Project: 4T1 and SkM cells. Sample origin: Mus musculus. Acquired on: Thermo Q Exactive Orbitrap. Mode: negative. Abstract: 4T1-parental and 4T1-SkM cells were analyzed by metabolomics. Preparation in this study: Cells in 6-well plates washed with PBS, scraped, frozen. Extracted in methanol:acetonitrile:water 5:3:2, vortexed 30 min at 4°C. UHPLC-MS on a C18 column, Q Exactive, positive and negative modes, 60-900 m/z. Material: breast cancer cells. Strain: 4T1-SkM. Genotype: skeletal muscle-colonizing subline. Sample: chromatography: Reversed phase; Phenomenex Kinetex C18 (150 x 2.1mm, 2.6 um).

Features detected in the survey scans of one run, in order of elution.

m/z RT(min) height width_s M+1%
142.050 1.82 1.3e4 50 -
249.116 1.82 1.3e4 3 -
99.006 1.82 1.1e4 7 -
167.071 1.82 9.9e3 9 -
75.007 1.82 4.2e4 7 -
349.203 1.82 4.1e4 2 -
278.051 1.82 2.9e4 5 -
367.086 1.82 2.4e4 5 -
222.066 1.82 2.3e4 6 -
503.108 1.82 2.0e4 5 -
327.093 1.82 1.7e4 5 -
375.249 1.82 1.7e4 2 -
335.021 1.82 1.3e4 7 -
197.191 1.82 1.2e4 5 -
130.058 1.82 7.8e3 3 -
146.024 1.83 1.0e5 4 -
194.905 1.83 2.2e4 8 -
302.099 1.83 2.1e4 7 -
211.134 1.83 1.8e4 8 -
339.003 1.84 7.4e4 3 27
148.905 1.84 5.2e4 3 -
125.899 1.84 4.5e4 3 -
225.149 1.84 2.3e4 2 -
295.137 1.84 1.8e4 2 -
183.175 1.84 1.3e4 7 -
223.046 1.84 1.3e4 7 -
213.186 1.84 1.2e4 17 -
153.091 1.84 8.9e3 2 -
220.030 1.84 9.7e4 1 -
201.149 1.84 8.7e4 4 11
201.113 1.84 7.0e4 2 -
234.045 1.84 6.4e4 1 -
307.065 1.84 6.3e4 6 -
283.137 1.84 5.7e4 1 -
209.154 1.84 4.9e4 1 -
215.010 1.84 3.3e4 5 -
253.093 1.84 2.8e4 9 -
311.150 1.84 2.0e4 3 -
133.012 1.84 1.6e4 3 -
489.270 1.84 1.5e4 3 -
487.149 1.84 1.1e4 2 -
113.059 1.84 1.0e4 7 -
347.226 1.84 9.5e3 2 -
528.309 1.84 9.3e3 6 -
139.075 1.84 9.0e3 3 -
149.944 1.84 8.1e3 3 -
249.023 1.85 6.6e4 2 -
389.229 1.85 5.0e4 2 -
291.145 1.85 1.6e4 3 -
329.234 1.85 1.6e4 2 -
540.331 1.85 1.5e4 7 -
136.015 1.85 1.4e4 2 -
152.977 1.85 8.1e3 9 -
74.989 1.85 7.8e3 2 -
177.040 1.85 5.6e3 3 -
102.955 1.86 7.1e4 16 -
105.018 1.86 3.4e4 6 -
261.026 1.86 2.8e4 7 -
116.070 1.86 2.0e4 15 -
197.118 1.86 1.8e4 5 -
287.044 1.86 1.2e4 2 -
89.940 1.86 1.1e4 11 -
225.062 1.86 9.0e4 2 -
211.046 1.86 8.2e4 2 -
309.153 1.86 4.6e4 2 -
166.040 1.86 1.9e4 2 -
325.165 1.86 1.2e4 2 -
73.039 1.86 6.7e3 3 -
137.939 1.87 6.5e4 10 -
182.988 1.87 3.9e4 4 -
612.331 1.87 3.0e4 2 32
132.055 1.87 2.4e4 2 -
241.181 1.87 1.9e4 8 -
134.024 1.87 1.9e4 2 -
626.347 1.87 9.7e3 2 -
120.037 1.87 8.5e3 7 -
538.315 1.88 1.1e5 3 27
94.979 1.88 4.6e4 11 -
223.028 1.88 4.2e4 2 -
193.086 1.88 3.8e4 2 -
209.109 1.88 3.3e4 10 -
241.039 1.88 3.1e4 2 -
473.276 1.88 2.8e4 2 -
512.299 1.88 2.2e4 2 -
162.099 1.88 1.8e4 8 -
270.208 1.88 1.5e4 3 -
269.176 1.88 1.4e4 8 -
487.291 1.88 1.3e4 2 -
553.334 1.88 1.2e4 4 -
163.096 1.88 9.6e3 10 -
228.994 1.88 8.7e3 2 -
88.003 1.88 8.7e3 9 -
271.155 1.88 7.6e3 5 -
173.081 1.88 7.1e3 2 -
127.050 1.88 6.5e3 7 -
403.244 1.88 2.9e4 2 -
275.169 1.88 2.6e4 2 -
92.927 1.88 1.8e4 16 -
94.924 1.88 1.3e4 16 -
139.937 1.88 1.1e4 9 -
